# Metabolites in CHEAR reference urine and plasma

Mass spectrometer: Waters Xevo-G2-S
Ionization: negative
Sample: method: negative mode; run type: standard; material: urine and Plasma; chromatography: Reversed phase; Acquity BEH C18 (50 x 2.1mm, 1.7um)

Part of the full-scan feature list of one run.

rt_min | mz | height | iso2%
4.24 | 565.012 | 2.4e3 | -
4.24 | 375.002 | 2.2e3 | -
4.24 | 404.994 | 2.2e3 | -
4.24 | 451.016 | 2.2e3 | -
4.24 | 360.984 | 2.1e3 | -
4.24 | 331.009 | 2.0e3 | -
4.24 | 449.019 | 1.6e3 | -
4.24 | 195.051 | 1.6e3 | -
4.24 | 279.010 | 1.6e3 | -
4.24 | 479.017 | 1.6e3 | -
4.24 | 693.004 | 1.5e3 | -
4.24 | 715.005 | 1.5e3 | -
4.24 | 691.029 | 1.4e3 | -
4.26 | 391.005 | 3.4e3 | -
4.26 | 437.002 | 2.7e3 | -
4.26 | 322.991 | 2.5e3 | -
4.26 | 513.014 | 2.0e3 | -
4.26 | 463.010 | 1.9e3 | -
4.26 | 468.988 | 1.9e3 | -
4.26 | 367.010 | 1.8e3 | -
4.26 | 515.002 | 1.8e3 | -
4.26 | 417.016 | 1.7e3 | -
4.26 | 203.000 | 1.7e3 | -
4.26 | 326.981 | 1.7e3 | -
4.26 | 595.002 | 1.6e3 | -
4.26 | 275.005 | 1.6e3 | -
4.26 | 663.022 | 1.6e3 | -
4.26 | 539.010 | 1.5e3 | -
4.26 | 236.998 | 1.5e3 | -
4.26 | 176.996 | 1.5e3 | -
4.28 | 314.991 | 2.8e3 | -
4.28 | 323.009 | 2.3e3 | -
4.28 | 292.991 | 2.2e3 | -
4.28 | 281.002 | 2.1e3 | -
4.28 | 330.986 | 1.9e3 | -
4.28 | 471.007 | 1.9e3 | -
4.28 | 235.003 | 1.8e3 | -
4.28 | 531.002 | 1.8e3 | -
4.28 | 483.018 | 1.7e3 | -
4.28 | 445.012 | 1.7e3 | -
